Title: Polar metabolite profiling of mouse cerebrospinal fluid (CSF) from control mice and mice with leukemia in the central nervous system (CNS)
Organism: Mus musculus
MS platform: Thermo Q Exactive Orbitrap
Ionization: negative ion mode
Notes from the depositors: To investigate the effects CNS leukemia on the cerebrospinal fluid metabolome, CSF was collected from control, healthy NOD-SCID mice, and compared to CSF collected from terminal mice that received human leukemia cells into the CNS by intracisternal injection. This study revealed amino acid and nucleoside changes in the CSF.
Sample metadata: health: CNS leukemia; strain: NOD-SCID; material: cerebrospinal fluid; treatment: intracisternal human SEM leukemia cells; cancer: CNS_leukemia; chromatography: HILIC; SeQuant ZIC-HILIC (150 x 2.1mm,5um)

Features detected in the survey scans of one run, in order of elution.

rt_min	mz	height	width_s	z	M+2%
8.04	214.036	7.0e5	13	-	-
8.04	398.058	6.8e5	9	-	-
8.04	393.068	6.6e5	10	-	-
8.04	423.096	6.3e5	11	-	-
8.04	89.007	6.3e5	10	-	-
8.04	321.985	5.8e5	3	-	-
8.04	151.061	5.7e5	8	-	-
8.04	322.084	4.9e5	3	-	-
8.04	341.975	4.9e5	5	-	-
8.04	322.047	4.8e5	10	-	-
8.04	406.081	4.8e5	14	-	-
8.04	406.045	4.7e5	13	-	-
8.04	522.092	4.7e5	13	-	-
8.05	336.075	2.9e6	9	-	-
8.05	278.057	1.9e6	6	-	-
8.05	359.044	1.6e6	8	-	-
8.05	467.086	7.2e5	8	-	-
8.06	233.048	4.8e6	32	-	-
8.06	334.059	3.0e6	10	-	-
8.06	247.027	2.3e6	10	-	-
8.06	127.999	2.0e6	48	-	-
8.06	363.074	1.3e6	22	-	-
8.06	379.070	1.2e6	19	-	-
8.06	350.054	1.2e6	9	-	-
8.06	301.057	1.0e6	24	-	-
8.06	232.051	1.0e6	32	-	-
8.06	270.008	9.5e5	21	-	-
8.06	122.976	8.6e5	27	-	-
8.06	366.086	7.4e5	7	-	-
8.06	451.091	5.1e5	10	-	-
8.06	130.999	5.1e5	19	-	-
8.08	388.042	6.4e5	8	-	-
8.09	351.074	4.0e6	9	1	-
8.09	377.054	1.7e6	12	-	-
8.09	311.008	9.8e5	10	-	-
8.09	321.028	8.2e5	8	-	-
8.09	463.090	7.7e5	21	-	-
8.09	168.013	7.6e5	67	-	-
8.09	137.036	7.3e5	6	-	-
8.09	380.065	6.6e5	16	-	-
8.09	223.065	6.2e5	7	-	-
8.09	339.036	6.1e5	14	-	-
8.09	381.049	6.0e5	7	-	-
8.09	337.078	5.7e5	10	-	-
8.09	392.064	5.6e5	11	-	-
8.09	318.064	5.5e5	12	-	-
8.09	521.096	4.9e5	10	-	-
8.11	387.038	5.5e6	8	-	-
8.11	378.049	3.4e6	9	1	9
8.11	361.058	2.7e6	16	-	-
8.11	386.042	1.4e6	7	-	-
8.11	433.080	1.3e6	10	-	-
8.11	350.080	1.1e6	8	-	-
8.11	393.049	6.2e5	11	-	-
8.11	333.028	3.3e6	12	-	-
8.11	364.070	3.2e6	8	-	-
8.11	495.080	2.9e6	8	1	-
8.11	332.044	2.6e6	17	1	-
8.11	362.042	2.1e6	10	-	-
8.11	351.038	2.0e6	13	-	-
8.11	327.048	1.7e6	8	-	-
8.11	464.073	1.6e6	10	-	-
8.11	419.064	1.0e6	20	-	-
8.11	151.996	9.7e5	8	-	-
8.11	494.084	8.4e5	8	-	-
8.11	475.054	8.0e5	8	-	-
8.11	197.009	7.8e5	13	-	-
8.11	405.049	7.2e5	10	-	-
8.11	74.025	6.0e5	10	-	-
8.11	332.032	6.0e5	13	-	-
8.11	216.052	5.8e5	8	-	-
8.11	230.067	5.1e5	10	-	-
8.11	266.999	5.0e5	14	-	-
8.11	295.048	5.0e5	8	-	-
8.11	170.046	4.9e5	14	-	-
8.13	259.985	1.6e6	3	-	-
8.13	421.080	1.2e6	13	-	-
8.13	261.043	8.7e5	29	-	-
8.13	276.988	7.0e5	5	-	-
8.13	345.027	6.9e5	15	-	-
8.13	260.993	4.9e5	3	-	-
8.14	457.085	1.3e6	13	-	-
8.14	356.084	1.2e6	6	-	-
8.14	435.060	7.3e5	12	-	-
8.14	335.209	5.7e5	6	-	-
8.14	181.062	5.4e5	13	-	-
8.14	387.105	5.3e5	10	-	-
8.17	163.017	2.6e6	10	-	-
8.17	170.994	1.3e6	13	-	-
8.17	136.994	5.1e5	14	-	-
8.19	335.070	1.2e6	12	-	-
8.19	334.026	6.5e5	3	-	-
8.19	370.064	6.0e5	12	-	-
8.19	253.093	5.1e5	6	-	-
8.19	224.002	5.0e5	16	-	-
8.21	542.046	1.5e6	11	-	-
8.21	292.056	8.3e5	11	-	-
8.22	131.018	2.3e6	37	-	-
8.22	338.051	1.5e6	15	-	-
8.22	153.067	1.2e6	84	-	-
